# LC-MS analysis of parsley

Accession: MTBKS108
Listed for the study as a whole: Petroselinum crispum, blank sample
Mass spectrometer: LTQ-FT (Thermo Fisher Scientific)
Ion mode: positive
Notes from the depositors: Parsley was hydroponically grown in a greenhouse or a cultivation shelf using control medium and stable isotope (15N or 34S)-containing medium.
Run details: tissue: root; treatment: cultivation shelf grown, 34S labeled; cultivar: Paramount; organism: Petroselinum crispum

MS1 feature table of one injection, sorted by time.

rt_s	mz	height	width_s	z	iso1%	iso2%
900	552.884	3.1e4	17	-	-	-
903	210.061	9.0e4	16	1	8	-
903	409.019	6.6e4	49	1	17	-
903	614.327	3.2e4	9	-	-	-
903	691.114	2.8e4	5	-	-	-
903	552.892	2.7e4	12	-	-	-
905	438.980	1.0e5	40	1	15	-
905	230.990	9.9e4	12	1	6	-
910	615.125	3.7e4	47	1	27	-
910	524.102	3.4e4	29	2	39	-
910	614.318	3.1e4	28	-	-	-
915	552.177	7.5e4	56	1	22	7
920	617.114	4.1e4	34	1	24	-
920	855.169	3.3e4	26	1	31	18
920	614.297	3.0e4	10	-	-	-
922	455.048	5.2e4	37	1	19	11
922	663.142	3.4e4	30	-	-	-
924	614.287	2.7e4	10	-	-	-
1039	259.092	4.1e4	31	1	12	-
1051	259.092	3.0e4	15	1	14	-
1081	470.186	5.7e4	84	-	-	-
1094	524.197	6.2e4	59	1	22	-
1100	523.221	6.8e4	49	1	12	-
1113	379.100	5.4e4	147	-	-	-
1115	719.236	5.0e4	126	-	-	-
1119	487.213	3.7e4	152	1	18	-
1121	386.202	3.1e4	141	-	-	-
1128	698.307	7.4e4	109	1	25	6
1128	700.286	3.8e4	169	-	-	-
1156	470.223	4.6e4	46	1	19	4
1220	263.087	1.1e5	7	-	-	-
1220	492.191	1.0e5	7	-	-	-
1220	621.187	1.0e5	7	1	20	-
1220	638.213	9.1e4	7	-	-	-
1220	650.223	6.7e4	7	1	19	-
1220	607.207	5.2e4	7	-	-	-
1220	536.160	2.9e4	7	-	-	-
1222	344.081	5.2e4	7	-	-	-
1222	519.212	3.1e4	21	1	25	-
1222	964.825	3.1e4	19	-	-	-
1222	614.325	3.1e4	11	-	-	-
1222	446.150	3.1e4	7	-	-	-
1222	210.060	3.0e4	5	-	-	-
1222	517.718	2.9e4	23	-	-	-
1222	962.245	2.7e4	19	-	-	-
1224	324.129	7.1e4	9	1	12	-
1224	631.007	6.8e4	9	1	21	8
1224	437.972	6.4e4	15	-	-	-
1224	281.123	6.0e4	7	1	15	-
1224	210.061	5.1e4	11	-	-	-
1224	321.093	4.9e4	7	-	-	-
1224	438.980	4.5e4	13	1	15	13
1224	402.088	4.1e4	9	-	-	-
1224	385.061	3.4e4	9	-	-	-
1224	552.880	2.8e4	11	-	-	-
1225	601.046	2.9e4	11	-	-	-
1227	409.019	3.8e4	17	-	-	-
1229	550.197	1.1e5	21	1	20	-
1231	571.127	4.6e4	22	1	24	-
1231	778.109	4.4e4	19	1	44	13
1231	749.156	3.0e4	14	1	23	-
1239	472.238	1.2e5	28	1	19	2
1251	309.079	5.8e4	16	2	19	-
1251	479.147	3.9e4	16	2	39	-
1253	719.237	5.7e4	101	1	29	-
1253	617.151	4.4e4	16	1	21	-
1253	649.216	2.8e4	16	2	56	-
1253	487.213	2.7e4	110	1	27	-
1274	742.297	8.5e4	20	1	29	8
1276	514.176	9.3e4	16	1	17	-
1276	402.160	8.6e4	16	1	15	-
1280	259.092	2.8e4	14	-	-	-
1284	359.174	4.7e4	82	1	13	-
1286	386.202	8.6e4	111	1	16	-
1286	700.286	3.7e4	105	1	27	8
1288	379.100	6.9e4	94	-	-	-
1288	417.196	3.2e4	22	1	18	-
1288	295.102	2.7e4	63	-	-	-
1300	703.263	3.6e4	115	-	-	-
1348	472.238	6.0e4	48	-	-	-
1413	464.176	7.3e4	11	1	20	-
1428	502.249	3.6e4	13	1	22	-
1433	388.181	5.2e4	11	1	14	-
1437	552.228	5.0e4	15	1	27	-
1443	660.212	3.3e4	16	1	30	-
1445	522.217	5.1e4	20	1	25	4
1445	524.197	3.8e4	18	1	24	-
1474	472.238	9.1e4	17	1	23	3
1476	610.234	3.6e4	19	1	27	-
1481	483.101	5.0e4	40	1	17	7
1483	540.123	3.6e4	49	-	-	-
1496	825.235	4.2e4	17	1	30	-
1498	363.126	4.4e4	8	1	14	-
1500	379.100	9.4e4	19	1	12	10
1500	472.239	6.8e4	19	1	21	-
1500	614.346	3.7e4	11	-	-	-
1500	691.134	3.2e4	15	-	-	-
1502	295.102	1.1e5	13	1	12	-
1502	265.092	1.0e5	11	1	9	-
1502	878.310	9.5e4	11	2	65	-
1502	708.241	8.6e4	11	2	52	-
1502	1038.447	7.7e4	13	1	46	14
1502	734.193	7.6e4	15	1	31	10
1502	1048.379	7.6e4	11	2	67	-
1502	549.239	6.7e4	11	1	21	-
1502	681.282	6.7e4	11	1	27	-
1502	737.272	6.4e4	7	1	25	-
1502	1074.332	6.4e4	11	1	53	17
1502	341.144	5.9e4	13	1	16	-
1502	705.240	5.3e4	15	1	29	18
1502	813.324	4.5e4	11	1	36	-
1502	490.213	4.4e4	9	1	26	-
1502	427.145	4.3e4	11	1	15	-
1502	363.126	4.3e4	14	1	15	-
1502	830.351	3.9e4	11	-	-	-
1502	863.331	3.9e4	11	-	-	-
1502	1047.876	3.7e4	11	-	-	-
1502	964.826	3.2e4	17	-	-	-
1502	519.212	3.2e4	17	1	23	-
1502	517.718	3.2e4	17	-	-	-
1502	530.187	2.9e4	15	2	54	-
1502	962.245	2.9e4	17	-	-	-
1502	259.081	2.9e4	15	-	-	-
1502	614.338	2.8e4	17	-	-	-
1502	870.325	2.8e4	13	2	119	-
1504	538.173	5.9e4	13	2	57	-
1504	359.168	4.9e4	15	1	35	-
1504	700.256	4.4e4	11	2	68	-
1504	1045.379	4.2e4	13	1	48	23
1504	877.807	3.8e4	11	-	-	-
1504	726.340	3.7e4	11	1	36	-
1504	614.330	3.3e4	15	-	-	-
1504	265.090	3.0e4	13	1	29	-
1504	552.903	2.8e4	19	-	-	-
1504	691.125	2.7e4	15	-	-	-
1512	756.313	2.8e4	18	1	30	-
1522	416.176	5.0e4	29	1	15	-
1527	379.270	4.7e4	15	1	20	-
1533	383.144	7.5e4	12	1	19	-
1539	424.107	1.1e5	10	1	15	-
1560	483.101	6.7e4	12	1	18	7
1564	610.171	4.7e4	39	-	-	-
1570	540.123	7.1e4	12	1	19	7
1580	496.166	5.5e4	13	1	21	-
1582	416.176	4.7e4	13	1	13	-
1621	610.171	7.5e4	11	1	28	5
1621	370.113	2.7e4	17	1	18	-
1634	411.113	8.1e4	19	1	15	-
1634	495.111	4.3e4	19	1	21	7
1653	488.161	4.8e4	21	1	19	-
1665	393.116	2.9e4	18	1	17	-
1667	400.218	8.8e4	18	1	14	-
1669	295.102	3.3e4	10	1	12	-
1669	615.171	3.0e4	20	1	32	-
1673	411.113	5.2e4	14	1	16	-
1675	474.181	9.2e4	12	1	17	-
1679	322.212	6.8e4	16	1	19	-
1692	527.106	3.6e4	16	1	18	-
1694	400.218	9.5e4	14	1	14	-
1694	295.102	4.6e4	14	1	10	-
1694	615.171	3.4e4	18	1	26	-
1694	355.160	3.1e4	16	1	13	-
1694	377.142	2.8e4	16	-	-	-
1694	747.268	2.8e4	14	-	-	-
1696	393.116	4.3e4	14	1	9	-
1696	731.294	3.8e4	14	1	37	8
1696	874.391	3.1e4	12	1	41	-
1696	487.202	2.8e4	10	1	18	-
1706	468.186	5.9e4	10	1	25	-
1706	638.265	5.4e4	12	1	33	-
1706	490.213	5.1e4	16	1	18	-
1706	495.168	3.8e4	10	1	17	-
1706	473.186	3.4e4	16	1	17	-
1706	511.142	3.1e4	10	1	22	-
1708	600.228	4.9e4	14	1	25	-
1719	382.170	2.9e4	16	1	18	-
1724	312.129	7.8e4	15	1	14	-
1724	606.223	4.6e4	13	1	21	-
1724	589.197	4.3e4	13	1	22	-
1724	776.165	2.9e4	18	1	27	-
1730	490.212	2.7e4	13	1	24	-
1734	638.265	6.5e4	11	1	28	-
1735	520.238	6.0e4	13	1	25	-
1737	550.249	3.3e4	11	1	29	-
1741	166.086	3.1e4	17	1	9	-
1743	547.249	5.0e4	11	1	26	-
1745	482.201	4.3e4	12	1	26	-
1747	600.228	3.8e4	12	1	33	-
1754	312.129	4.7e4	16	1	11	-
1804	220.118	6.5e4	22	1	11	-
1806	220.117	3.8e4	22	1	19	-
1820	494.186	3.0e4	15	1	18	-
1841	430.191	1.0e5	17	1	16	3
1844	339.092	3.7e4	15	-	-	-
1863	339.092	3.2e4	19	1	15	-
1867	446.223	1.0e5	12	1	17	-
1867	467.152	4.7e4	17	1	18	6
1869	451.178	3.0e4	15	1	22	-
1880	480.171	2.7e4	15	1	22	-
1888	410.139	2.7e4	15	1	17	-
1893	972.292	3.7e4	18	1	38	13
1895	582.166	4.2e4	15	1	24	-
1904	474.173	4.4e4	15	1	21	-
1913	480.220	4.1e4	17	1	23	-
1923	394.133	3.1e4	13	1	16	-
1947	442.192	4.0e4	36	1	18	-
1970	480.171	6.0e4	13	1	19	-
1972	875.889	3.8e4	15	2	74	-
1972	309.164	3.2e4	15	1	17	-
1994	575.197	7.4e4	13	1	23	5
1994	480.171	7.0e4	13	1	16	-
1994	610.234	3.7e4	13	1	21	-
1996	667.234	6.2e4	10	1	28	-
2000	637.260	2.7e4	12	1	36	-
2004	205.097	2.8e4	10	-	-	-
2006	567.254	3.2e4	18	1	30	-
2021	205.096	8.0e4	19	1	17	-
2021	188.070	4.4e4	17	1	13	-
2021	188.070	3.8e4	7	1	15	-
2023	205.097	1.2e5	19	1	11	-
2024	254.066	2.7e4	7	1	10	-
2024	817.265	2.7e4	12	1	49	-
2026	655.270	4.4e4	25	1	37	-
2026	591.201	2.9e4	27	1	34	-
2029	416.118	6.9e4	34	1	19	-
2035	447.149	4.3e4	32	-	-	-
2041	613.176	6.4e4	28	1	29	7
2041	538.176	5.7e4	14	1	22	-
2043	389.108	3.1e4	16	1	17	-
2053	339.092	6.6e4	30	1	14	-
2053	910.318	4.2e4	12	-	-	-
2055	893.292	5.2e4	12	1	41	11
2061	359.133	5.9e4	25	1	17	-
2063	386.202	6.7e4	29	1	17	-
2063	538.213	6.5e4	27	1	24	-
2069	436.181	3.9e4	15	1	18	-
2069	482.166	3.2e4	11	1	21	-
2076	1094.258	4.5e4	10	2	80	-
2080	318.118	3.6e4	35	-	-	-
2090	729.223	2.9e4	20	-	-	-
2092	531.207	3.0e4	27	1	27	-
2096	351.177	1.1e5	18	1	14	-
2096	516.198	7.3e4	29	1	26	-
2098	505.192	2.7e4	25	1	24	-
2109	697.234	3.9e4	43	1	36	-
2122	480.217	5.8e4	20	1	20	-
2126	653.809	3.2e4	11	2	54	-
2128	427.157	3.1e4	22	-	-	-
2135	682.255	1.3e5	24	1	26	-
2139	398.202	9.4e4	17	1	19	-
2156	471.243	8.8e4	16	1	17	-
2166	476.176	8.6e4	28	1	20	-
2166	661.197	4.5e4	24	1	25	-
2168	682.255	3.2e4	22	-	-	-
2174	768.256	8.4e4	21	1	26	-
2174	665.228	6.4e4	20	1	29	-
2174	670.234	2.9e4	14	1	29	-
2178	502.249	3.3e4	30	1	22	-
2178	516.197	2.7e4	16	1	25	-
2186	541.261	3.1e4	19	1	28	-
2186	473.190	2.9e4	13	2	39	-
2190	487.192	5.7e4	17	1	20	4
2190	480.133	2.8e4	27	-	-	-
2194	679.244	2.7e4	20	1	28	-
2200	727.208	8.3e4	19	1	31	10
2200	355.102	7.9e4	36	1	17	-
2204	753.245	1.1e5	20	1	35	11
2204	591.192	8.8e4	20	1	26	6
2204	411.113	2.9e4	22	1	16	-
2231	660.816	9.4e4	13	2	61	-
2231	751.229	6.7e4	23	1	38	-
2231	519.171	4.2e4	27	1	25	-
2231	589.176	4.0e4	23	1	25	-
2231	536.197	3.8e4	27	-	-	-
2231	859.250	3.7e4	17	1	36	-
2239	448.218	4.5e4	19	1	21	-
2239	538.286	3.1e4	14	1	33	-
2252	358.112	6.5e4	14	1	16	-
2254	425.175	3.1e4	23	1	22	-
2256	697.161	6.6e4	21	1	34	6
2260	519.243	5.1e4	16	1	24	-
2262	478.192	5.2e4	23	1	20	-
2270	714.282	7.5e4	15	1	25	7
2270	783.234	5.0e4	23	1	38	9
2278	566.208	3.7e4	22	1	23	-
2288	915.351	3.3e4	14	1	59	13
2292	522.218	9.2e4	24	1	25	4
2292	570.218	4.9e4	47	-	-	-
2294	851.413	3.4e4	14	1	33	12
2294	373.128	2.9e4	47	1	29	-
2300	757.219	2.8e4	15	1	35	-
2309	520.202	6.3e4	23	1	21	-
2311	801.224	3.3e4	15	1	42	13
2313	678.238	3.7e4	30	1	40	9
2317	464.138	5.5e4	13	1	21	-
2322	681.250	7.8e4	21	1	32	9
2322	373.113	3.0e4	26	1	21	-
2330	499.238	4.4e4	56	1	23	-
2333	550.177	5.9e4	26	1	21	-
2337	813.208	5.6e4	22	1	37	13
2343	589.260	4.7e4	19	1	29	-
2343	595.166	2.9e4	17	1	26	-
2350	727.171	1.2e5	19	1	33	8
2365	341.138	3.6e4	29	1	24	-
2371	602.255	3.2e4	14	1	27	-
2375	465.233	2.9e4	14	1	19	-
2377	571.223	8.0e4	28	1	22	-
2377	522.218	3.0e4	22	1	28	-
2379	833.287	8.0e4	22	1	46	12
2379	614.300	3.0e4	10	-	-	-
2381	554.260	3.9e4	24	1	26	-
2383	583.166	7.7e4	18	1	27	-
2383	600.193	4.0e4	22	1	29	-
2383	502.166	3.3e4	20	1	26	-
2383	341.138	3.3e4	10	-	-	-
2391	499.238	4.5e4	18	1	19	-
2395	885.398	3.3e4	18	1	35	-
2397	411.113	3.5e4	49	1	16	29
2399	522.218	4.0e4	16	1	22	-
2401	783.255	3.0e4	18	1	34	-
2403	540.207	1.1e5	20	1	27	-
2403	373.128	9.6e4	20	1	23	-
2405	800.282	7.6e4	20	1	33	11
2405	607.202	6.8e4	29	-	-	-
2407	757.219	5.0e4	16	1	35	-
2409	591.192	5.6e4	26	1	28	-
2409	608.219	5.5e4	24	1	26	-
2411	783.161	3.6e4	18	1	34	12
2413	377.207	2.9e4	16	1	20	-
2421	488.150	2.7e4	15	1	18	-
2424	656.218	3.1e4	37	-	-	-
2426	561.181	3.8e4	21	1	23	-
2428	602.254	4.2e4	15	1	25	-
2428	413.108	2.8e4	11	-	-	-
2430	606.203	6.2e4	23	-	-	-
2430	589.176	3.4e4	23	1	34	47
2436	813.172	5.0e4	21	-	-	-
2438	445.144	6.5e4	17	1	21	-
2438	717.202	3.5e4	17	1	34	-
2441	551.212	3.6e4	18	1	27	-
2445	602.208	3.5e4	20	1	24	-
2447	563.212	3.5e4	15	1	30	-
2450	434.202	3.2e4	16	1	18	-
2452	471.113	4.2e4	30	1	22	-
2462	495.150	3.7e4	19	1	27	-
2469	463.146	2.8e4	23	-	-	-
2469	573.158	2.7e4	14	1	27	-
2471	557.184	5.3e4	14	1	20	-
2471	1086.425	4.4e4	12	1	62	-
2471	580.260	3.9e4	14	1	36	-
2477	745.219	4.6e4	16	1	35	-
2477	729.224	4.0e4	19	1	38	10
2477	345.170	2.9e4	16	1	20	-
2477	525.233	2.7e4	16	1	30	-
2477	614.344	2.7e4	23	-	-	-
2479	390.139	1.0e5	23	-	-	-
2479	542.259	6.9e4	16	1	26	-
2479	363.180	4.4e4	16	1	21	-
2479	355.102	3.7e4	21	1	13	-
2483	484.302	4.6e4	12	1	26	-
2485	611.161	3.5e4	19	1	23	-
2487	652.208	3.1e4	25	1	28	-
2489	491.176	8.4e4	15	1	22	-
2489	463.160	6.9e4	21	1	24	-
2489	508.202	3.6e4	17	1	18	-
2498	512.234	5.4e4	15	1	17	-
2498	459.186	3.2e4	17	1	22	-
2498	921.282	3.0e4	25	1	48	17
2500	800.261	6.8e4	25	1	37	-
2500	425.144	3.5e4	15	1	22	-
2500	442.171	3.2e4	15	-	-	-
2502	449.165	5.7e4	21	-	-	-
2502	466.192	3.1e4	21	1	20	-
2512	436.218	5.9e4	16	1	20	-
2512	401.181	3.8e4	18	1	23	-
2516	519.186	5.9e4	18	1	29	-
2518	473.165	9.8e4	22	1	21	-
2518	445.134	3.2e4	26	1	21	-
2520	550.213	3.4e4	15	1	16	-
2524	667.234	3.5e4	23	1	29	-
2528	411.140	6.5e4	19	1	18	-
2529	333.097	4.7e4	9	1	14	-
2539	537.197	9.8e4	18	1	30	4
2539	572.234	2.7e4	19	1	26	-
2541	512.176	9.7e4	18	1	24	-
2541	333.097	7.9e4	16	1	20	-
2541	526.176	4.3e4	16	2	39	-
2543	626.245	3.9e4	12	1	28	-
2545	702.261	4.5e4	14	1	27	-
2547	484.275	8.0e4	16	1	19	-
2547	449.238	4.9e4	14	1	21	-
2551	545.187	3.0e4	16	1	31	-
2553	565.155	6.7e4	14	1	28	-
2553	707.266	3.0e4	18	1	37	15
2553	562.213	2.9e4	27	-	-	-
2557	853.363	3.9e4	13	1	39	10
2561	435.185	3.3e4	19	1	15	-
2561	404.155	2.7e4	13	1	24	-
2562	369.118	5.3e4	41	1	18	-
2562	417.174	4.9e4	21	1	27	-
